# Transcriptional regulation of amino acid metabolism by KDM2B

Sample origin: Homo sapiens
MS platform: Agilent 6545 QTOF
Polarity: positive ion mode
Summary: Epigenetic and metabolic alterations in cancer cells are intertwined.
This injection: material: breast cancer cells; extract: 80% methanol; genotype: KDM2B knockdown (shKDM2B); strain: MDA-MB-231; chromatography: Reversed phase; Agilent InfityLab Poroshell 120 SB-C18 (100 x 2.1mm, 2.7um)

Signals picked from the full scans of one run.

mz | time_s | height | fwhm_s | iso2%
205.118 | 88 | 6.2e5 | 4 | -
106.050 | 89 | 1.3e6 | 5 | -
156.101 | 89 | 5.1e5 | 3 | -
252.101 | 89 | 3.6e5 | 4 | -
149.063 | 89 | 3.0e5 | 3 | -
237.053 | 89 | 2.5e5 | 6 | -
222.888 | 89 | 2.3e5 | 3 | -
249.982 | 89 | 2.2e5 | 4 | -
186.016 | 89 | 2.2e5 | 3 | -
290.000 | 89 | 1.9e5 | 4 | -
311.982 | 89 | 1.8e5 | 4 | -
256.820 | 89 | 1.8e5 | 6 | -
235.996 | 90 | 5.1e5 | 8 | -
230.009 | 90 | 4.2e5 | 6 | -
227.063 | 90 | 3.8e5 | 4 | -
118.943 | 90 | 2.5e5 | 8 | -
257.978 | 90 | 2.1e5 | 5 | -
235.169 | 90 | 1.9e5 | 5 | -
607.922 | 90 | 1.8e5 | 15 | -
148.935 | 90 | 1.7e5 | 3 | -
484.275 | 91 | 1.1e6 | 6 | 5
217.068 | 91 | 9.9e5 | 4 | -
208.027 | 91 | 6.7e5 | 8 | -
212.112 | 91 | 5.4e5 | 4 | -
134.996 | 91 | 3.6e5 | 8 | -
129.054 | 91 | 2.3e5 | 14 | -
143.106 | 91 | 1.8e5 | 3 | -
254.589 | 91 | 6.3e5 | 4 | -
508.170 | 91 | 4.5e5 | 4 | -
158.154 | 91 | 3.8e5 | 22 | -
310.052 | 91 | 3.1e5 | 4 | -
175.985 | 91 | 2.2e5 | 9 | -
530.151 | 91 | 2.2e5 | 4 | -
196.073 | 92 | 7.8e5 | 3 | -
194.138 | 92 | 7.6e5 | 3 | -
468.029 | 92 | 6.3e5 | 4 | -
695.132 | 92 | 4.9e5 | 3 | -
490.011 | 92 | 4.5e5 | 4 | -
717.116 | 92 | 3.8e5 | 3 | -
200.932 | 92 | 3.6e5 | 6 | -
511.993 | 92 | 3.3e5 | 4 | -
460.020 | 92 | 3.2e5 | 4 | -
386.025 | 92 | 3.1e5 | 4 | -
408.007 | 92 | 2.0e5 | 3 | -
161.092 | 92 | 1.9e5 | 3 | -
437.965 | 92 | 1.8e5 | 3 | -
192.159 | 92 | 1.8e5 | 5 | -
361.182 | 93 | 1.5e6 | 4 | -
322.106 | 93 | 5.1e5 | 5 | -
590.089 | 93 | 4.0e5 | 5 | -
245.076 | 93 | 3.9e5 | 3 | -
267.058 | 93 | 3.4e5 | 3 | -
612.071 | 93 | 2.7e5 | 5 | -
251.069 | 93 | 2.2e5 | 8 | -
246.144 | 93 | 2.1e5 | 3 | -
157.122 | 93 | 2.0e5 | 21 | -
132.958 | 93 | 1.2e6 | 16 | -
226.104 | 93 | 1.2e6 | 3 | -
156.063 | 93 | 5.1e5 | 3 | -
260.196 | 93 | 2.6e5 | 8 | -
134.081 | 94 | 1.2e6 | 4 | -
233.112 | 94 | 1.1e6 | 4 | -
190.992 | 94 | 5.3e5 | 5 | -
220.008 | 94 | 3.3e5 | 3 | -
95.086 | 94 | 2.5e5 | 60 | -
222.005 | 94 | 2.1e5 | 3 | -
358.357 | 94 | 2.1e5 | 22 | -
153.091 | 94 | 1.7e5 | 21 | -
140.940 | 94 | 1.7e5 | 4 | -
374.042 | 95 | 1.3e6 | 6 | 28
257.146 | 95 | 3.8e5 | 3 | -
422.035 | 95 | 3.1e5 | 16 | -
301.110 | 95 | 2.9e5 | 3 | -
282.008 | 95 | 2.8e5 | 3 | -
523.997 | 95 | 2.7e5 | 6 | -
298.024 | 95 | 2.4e5 | 3 | -
455.144 | 95 | 1.9e5 | 3 | -
148.975 | 95 | 1.7e5 | 7 | -
235.164 | 95 | 1.5e6 | 4 | -
360.083 | 95 | 8.7e5 | 4 | -
227.042 | 95 | 3.8e5 | 3 | -
218.010 | 95 | 3.7e5 | 4 | -
149.961 | 95 | 3.7e5 | 8 | -
396.023 | 95 | 3.0e5 | 4 | -
283.263 | 95 | 2.9e5 | 287 | -
351.096 | 95 | 2.4e5 | 3 | -
387.365 | 95 | 1.7e5 | 12 | -
306.165 | 96 | 9.4e5 | 3 | -
219.133 | 96 | 8.1e5 | 5 | -
386.047 | 96 | 7.4e5 | 3 | -
784.073 | 96 | 6.3e5 | 3 | -
762.093 | 96 | 3.9e5 | 3 | -
230.113 | 96 | 3.1e5 | 5 | -
149.096 | 96 | 2.7e5 | 10 | -
199.169 | 96 | 2.6e5 | 30 | -
359.521 | 97 | 6.7e5 | 4 | -
178.086 | 97 | 6.5e5 | 5 | -
181.987 | 97 | 5.2e5 | 11 | -
691.075 | 97 | 3.8e5 | 3 | -
172.152 | 97 | 3.2e5 | 18 | -
696.140 | 97 | 2.8e5 | 5 | -
359.017 | 97 | 2.3e5 | 3 | -
351.534 | 97 | 2.1e5 | 3 | -
148.096 | 97 | 1.5e6 | 3 | -
228.097 | 97 | 9.9e5 | 3 | -
300.120 | 97 | 2.2e5 | 3 | -
139.050 | 98 | 1.5e6 | 3 | -
993.180 | 98 | 1.1e6 | 3 | -
513.062 | 98 | 7.5e5 | 3 | -
150.054 | 98 | 7.3e5 | 3 | -
158.117 | 98 | 6.8e5 | 3 | -
659.137 | 98 | 5.8e5 | 7 | -
354.095 | 98 | 5.5e5 | 10 | -
671.148 | 98 | 5.4e5 | 3 | -
208.081 | 98 | 3.0e5 | 3 | -
194.117 | 98 | 1.7e5 | 3 | -
346.046 | 99 | 1.5e6 | 8 | -
946.726 | 99 | 5.7e5 | 2 | -
1100.273 | 99 | 4.3e5 | 4 | -
653.126 | 99 | 3.7e5 | 6 | -
393.029 | 99 | 3.2e5 | 7 | -
292.113 | 99 | 2.3e5 | 3 | -
958.222 | 99 | 2.2e5 | 3 | -
1111.759 | 99 | 2.1e5 | 3 | -
645.148 | 99 | 8.5e5 | 5 | -
1075.795 | 99 | 6.5e5 | 3 | -
944.236 | 99 | 6.0e5 | 5 | -
307.082 | 99 | 4.6e5 | 7 | -
1086.788 | 99 | 4.6e5 | 3 | -
288.195 | 99 | 3.4e5 | 22 | -
444.459 | 99 | 2.8e5 | 203 | -
976.174 | 99 | 2.2e5 | 4 | -
933.246 | 99 | 2.2e5 | 4 | -
412.404 | 99 | 2.2e5 | 14 | -
269.283 | 99 | 2.0e5 | 90 | -
540.160 | 99 | 1.8e5 | 5 | -
205.064 | 100 | 8.7e5 | 3 | -
245.059 | 100 | 4.4e5 | 5 | -
322.070 | 100 | 3.7e5 | 5 | -
583.202 | 100 | 2.3e5 | 3 | -
203.222 | 100 | 2.0e5 | 9 | -
324.085 | 101 | 1.5e6 | 5 | -
647.165 | 101 | 7.8e5 | 4 | -
508.171 | 101 | 4.5e5 | 4 | -
321.086 | 101 | 3.7e5 | 5 | -
274.103 | 101 | 3.5e5 | 5 | -
173.090 | 101 | 3.0e5 | 3 | -
416.417 | 101 | 2.8e5 | 15 | -
451.033 | 101 | 2.7e5 | 5 | -
111.044 | 101 | 2.5e5 | 17 | -
109.101 | 101 | 2.2e5 | 54 | -
131.089 | 101 | 2.1e5 | 3 | -
356.074 | 101 | 1.8e5 | 8 | -
669.091 | 101 | 9.7e5 | 6 | 21
362.010 | 101 | 8.7e5 | 7 | -
113.021 | 101 | 6.4e5 | 6 | -
207.966 | 101 | 4.9e5 | 8 | -
247.140 | 101 | 4.5e5 | 4 | -
668.086 | 101 | 4.4e5 | 6 | -
254.589 | 101 | 3.6e5 | 6 | -
361.001 | 101 | 3.4e5 | 7 | -
155.106 | 101 | 2.4e5 | 12 | -
97.730 | 101 | 2.3e5 | 4 | -
392.042 | 101 | 2.1e5 | 5 | -
867.998 | 101 | 1.9e5 | 8 | -
190.963 | 102 | 1.5e6 | 8 | -
251.069 | 102 | 1.1e6 | 5 | -
431.447 | 102 | 1.0e6 | 212 | -
158.044 | 102 | 6.4e5 | 4 | -
233.981 | 102 | 3.0e5 | 4 | -
815.084 | 102 | 2.2e5 | 6 | -
97.029 | 102 | 1.9e5 | 10 | -
189.956 | 102 | 1.9e5 | 5 | -
396.978 | 102 | 1.7e5 | 5 | -
190.107 | 102 | 1.7e5 | 7 | -
198.037 | 103 | 1.0e6 | 5 | -
473.136 | 103 | 3.8e5 | 4 | -
408.016 | 103 | 3.5e5 | 7 | -
412.137 | 103 | 3.4e5 | 3 | -
91.039 | 103 | 3.2e5 | 4 | -
222.989 | 103 | 2.6e5 | 7 | -
379.128 | 103 | 2.4e5 | 4 | -
650.945 | 103 | 2.4e5 | 5 | -
526.180 | 103 | 1.9e5 | 3 | -
433.331 | 103 | 1.8e5 | 54 | -
81.017 | 103 | 1.4e6 | 5 | -
221.982 | 103 | 1.2e6 | 8 | -
101.003 | 103 | 6.8e5 | 4 | -
80.025 | 103 | 5.3e5 | 5 | -
231.097 | 103 | 2.3e5 | 6 | -
208.974 | 103 | 2.0e5 | 6 | -
397.986 | 103 | 1.8e5 | 9 | -
169.035 | 104 | 7.3e5 | 4 | -
282.119 | 104 | 4.7e5 | 3 | -
384.142 | 104 | 1.8e5 | 5 | -
264.155 | 104 | 1.8e5 | 7 | -
241.079 | 105 | 1.0e6 | 5 | -
368.148 | 105 | 7.1e5 | 4 | -
194.022 | 105 | 6.6e5 | 3 | -
302.121 | 105 | 3.6e5 | 6 | -
229.154 | 105 | 3.2e5 | 13 | -
131.034 | 105 | 2.0e5 | 3 | -
203.052 | 105 | 1.7e5 | 12 | -
175.090 | 106 | 1.3e6 | 28 | -
357.354 | 106 | 6.4e5 | 116 | -
198.097 | 106 | 4.1e5 | 11 | -
365.112 | 106 | 3.7e5 | 4 | -
286.139 | 106 | 2.2e5 | 5 | -
327.007 | 106 | 2.1e5 | 49 | -
407.159 | 106 | 2.1e5 | 3 | -
529.984 | 106 | 2.1e5 | 19 | -
299.109 | 106 | 1.7e5 | 3 | -
187.126 | 106 | 5.3e5 | 30 | -
342.085 | 106 | 3.4e5 | 3 | -
174.127 | 106 | 2.5e5 | 38 | -
235.169 | 106 | 2.4e5 | 22 | -
206.102 | 106 | 2.2e5 | 7 | -
432.450 | 106 | 1.9e5 | 26 | -
97.065 | 106 | 1.7e5 | 24 | -
236.997 | 107 | 1.0e6 | 6 | -
233.113 | 107 | 5.7e5 | 5 | -
196.180 | 107 | 2.4e5 | 6 | -
422.035 | 107 | 2.0e5 | 14 | -
247.128 | 108 | 1.2e6 | 5 | -
189.123 | 108 | 9.9e5 | 5 | -
322.105 | 108 | 6.5e5 | 5 | -
250.037 | 108 | 5.6e5 | 8 | -
143.034 | 108 | 5.0e5 | 21 | -
509.155 | 108 | 3.2e5 | 6 | -
201.086 | 108 | 2.9e5 | 5 | -
429.023 | 108 | 2.3e5 | 5 | -
147.028 | 108 | 1.2e6 | 4 | -
407.042 | 108 | 6.0e5 | 5 | -
119.085 | 108 | 4.1e5 | 32 | -
111.008 | 108 | 4.0e5 | 4 | -
230.990 | 108 | 3.3e5 | 6 | -
366.096 | 108 | 3.2e5 | 5 | -
255.080 | 108 | 2.5e5 | 4 | -
437.972 | 108 | 1.7e5 | 5 | -
139.002 | 109 | 1.0e6 | 6 | -
508.002 | 109 | 9.6e5 | 33 | -
405.208 | 109 | 7.4e5 | 4 | -
292.959 | 109 | 6.4e5 | 6 | 20
291.950 | 109 | 6.1e5 | 6 | -
157.013 | 109 | 4.9e5 | 6 | -
160.144 | 109 | 4.7e5 | 5 | -
344.091 | 109 | 4.1e5 | 5 | -
125.071 | 109 | 3.8e5 | 3 | -
523.997 | 109 | 3.0e5 | 22 | -
224.614 | 109 | 2.8e5 | 3 | -
438.978 | 109 | 2.2e5 | 5 | -
276.986 | 109 | 2.2e5 | 5 | -
282.930 | 109 | 2.2e5 | 6 | -
155.081 | 110 | 6.9e5 | 3 | -
104.107 | 110 | 6.8e5 | 44 | -
304.113 | 110 | 4.3e5 | 4 | -
137.071 | 110 | 3.4e5 | 5 | -
245.076 | 110 | 2.5e5 | 6 | -
278.979 | 110 | 1.8e5 | 6 | -
157.122 | 110 | 1.7e5 | 36 | -
110.060 | 110 | 3.5e5 | 53 | -
89.079 | 110 | 1.9e5 | 31 | -
267.100 | 111 | 1.0e6 | 4 | -
180.086 | 111 | 5.9e5 | 15 | -
281.116 | 111 | 1.8e5 | 3 | -
248.148 | 112 | 7.6e5 | 4 | -
492.125 | 112 | 1.1e6 | 6 | -
154.955 | 112 | 1.9e5 | 12 | -
134.060 | 113 | 7.2e5 | 3 | -
154.086 | 113 | 5.7e5 | 4 | -
436.148 | 113 | 4.3e5 | 4 | -
132.102 | 113 | 3.0e5 | 3 | -
209.096 | 113 | 2.4e5 | 5 | -
590.477 | 114 | 6.1e5 | 5 | -
134.996 | 114 | 4.6e5 | 9 | -
120.981 | 114 | 3.5e5 | 20 | -
167.971 | 114 | 3.0e5 | 5 | -
195.081 | 114 | 1.8e5 | 3 | -
290.134 | 114 | 1.7e5 | 6 | -
199.180 | 114 | 1.7e5 | 5 | -
186.058 | 115 | 4.8e5 | 5 | -
278.572 | 115 | 2.6e5 | 5 | -
233.112 | 115 | 1.9e5 | 6 | -
328.105 | 115 | 1.2e6 | 6 | -
310.095 | 115 | 8.2e5 | 7 | -
124.097 | 115 | 6.3e5 | 4 | -
158.154 | 115 | 5.5e5 | 52 | -
202.180 | 115 | 3.7e5 | 5 | -
107.070 | 115 | 2.9e5 | 6 | -
423.117 | 115 | 2.3e5 | 5 | -
314.083 | 116 | 9.6e5 | 5 | -
200.175 | 116 | 1.8e5 | 4 | -
96.042 | 117 | 1.0e6 | 5 | -
205.003 | 117 | 3.3e5 | 4 | -
303.056 | 117 | 6.1e5 | 5 | -
262.000 | 117 | 5.7e5 | 8 | -
404.014 | 117 | 4.9e5 | 5 | -
442.053 | 117 | 4.9e5 | 4 | -
168.005 | 117 | 4.8e5 | 3 | -
313.011 | 117 | 3.7e5 | 5 | -
478.030 | 117 | 3.6e5 | 4 | -
303.184 | 117 | 3.6e5 | 12 | -
343.044 | 117 | 3.2e5 | 5 | -
206.011 | 117 | 2.7e5 | 5 | -
390.034 | 117 | 2.5e5 | 4 | -
315.011 | 117 | 2.2e5 | 5 | -
247.985 | 117 | 2.1e5 | 7 | -
487.051 | 117 | 2.0e5 | 3 | -
813.216 | 117 | 2.0e5 | 3 | -
197.005 | 117 | 2.0e5 | 3 | -
393.985 | 117 | 1.7e5 | 5 | -
175.107 | 118 | 1.5e6 | 5 | -
359.016 | 118 | 1.2e6 | 5 | 6
260.992 | 118 | 1.0e6 | 7 | -
797.246 | 118 | 7.4e5 | 4 | 13
410.116 | 118 | 6.0e5 | 4 | -
274.971 | 118 | 4.8e5 | 7 | -
348.987 | 118 | 3.1e5 | 6 | 37
539.160 | 118 | 3.0e5 | 4 | -
172.152 | 118 | 2.8e5 | 5 | -
358.008 | 118 | 2.7e5 | 5 | -
360.139 | 118 | 2.0e5 | 7 | -
190.107 | 118 | 1.9e5 | 3 | -
246.027 | 118 | 1.9e5 | 7 | -
571.095 | 118 | 1.9e5 | 3 | -
187.107 | 119 | 9.9e5 | 4 | -
440.095 | 119 | 2.9e5 | 8 | -
184.058 | 120 | 9.9e5 | 3 | -
139.050 | 120 | 8.6e5 | 5 | -
208.063 | 120 | 7.2e5 | 5 | -
121.040 | 120 | 4.6e5 | 3 | -
215.139 | 120 | 2.2e5 | 10 | -
115.075 | 120 | 2.2e5 | 24 | -
204.134 | 121 | 7.8e5 | 3 | -
209.138 | 121 | 4.4e5 | 5 | -
446.084 | 121 | 2.6e5 | 8 | -
181.053 | 121 | 2.7e5 | 6 | -
341.095 | 122 | 2.6e5 | 3 | -
417.270 | 122 | 2.2e5 | 6 | -
87.044 | 122 | 2.0e5 | 30 | -
380.111 | 123 | 4.1e5 | 6 | -
319.113 | 123 | 2.0e5 | 4 | -
124.039 | 124 | 2.0e5 | 15 | -
228.026 | 124 | 1.2e6 | 6 | -
148.060 | 124 | 1.1e6 | 6 | -
666.068 | 124 | 6.2e5 | 6 | -
289.995 | 124 | 2.8e5 | 6 | -
340.080 | 124 | 2.7e5 | 5 | -
241.154 | 124 | 2.5e5 | 8 | -
322.106 | 124 | 2.5e5 | 3 | -
178.086 | 124 | 2.5e5 | 8 | -
651.108 | 124 | 2.5e5 | 6 | -
587.036 | 124 | 2.1e5 | 5 | -
288.987 | 124 | 1.9e5 | 6 | -
324.085 | 124 | 1.8e5 | 5 | -
484.116 | 124 | 1.7e5 | 5 | -
334.041 | 125 | 1.4e6 | 6 | -
429.118 | 125 | 1.3e6 | 4 | -
267.058 | 125 | 1.1e6 | 5 | -
153.040 | 125 | 1.1e6 | 5 | -
667.077 | 125 | 9.5e5 | 5 | 25
184.073 | 125 | 6.0e5 | 8 | -
326.056 | 125 | 5.7e5 | 6 | -
338.101 | 125 | 5.1e5 | 5 | -
335.042 | 125 | 4.4e5 | 6 | -
639.616 | 125 | 3.7e5 | 5 | -
379.134 | 125 | 3.5e5 | 4 | -
345.001 | 125 | 2.9e5 | 3 | -
333.538 | 125 | 2.7e5 | 5 | -
919.234 | 125 | 2.1e5 | 3 | -
306.129 | 125 | 1.9e5 | 5 | -
297.108 | 125 | 1.9e5 | 5 | -
490.225 | 125 | 1.7e5 | 3 | -
336.039 | 125 | 1.7e5 | 6 | -
364.117 | 126 | 2.8e5 | 4 | -
248.148 | 126 | 4.3e5 | 4 | -
248.031 | 126 | 4.1e5 | 5 | -
134.081 | 126 | 2.7e5 | 6 | -
280.057 | 126 | 1.8e5 | 6 | -
408.197 | 127 | 6.0e5 | 4 | -
266.042 | 127 | 2.0e5 | 6 | -
210.043 | 128 | 1.5e6 | 6 | -
120.981 | 129 | 4.2e5 | 13 | -
348.140 | 129 | 2.8e5 | 4 | -
232.025 | 129 | 2.4e5 | 6 | -
161.969 | 129 | 2.1e5 | 28 | -
267.144 | 130 | 1.4e6 | 4 | -
344.058 | 130 | 1.4e6 | 6 | -
437.133 | 130 | 6.7e5 | 6 | -
301.051 | 130 | 3.3e5 | 6 | -
304.065 | 130 | 2.5e5 | 5 | -
115.039 | 130 | 2.3e5 | 4 | -
249.053 | 131 | 1.9e5 | 6 | -
237.090 | 131 | 1.8e5 | 4 | -
181.987 | 132 | 1.1e6 | 14 | -
303.184 | 132 | 1.1e6 | 9 | -
85.029 | 132 | 2.8e5 | 23 | -
277.085 | 132 | 2.5e5 | 5 | -
295.095 | 132 | 2.2e5 | 6 | -
183.113 | 133 | 9.8e5 | 3 | -
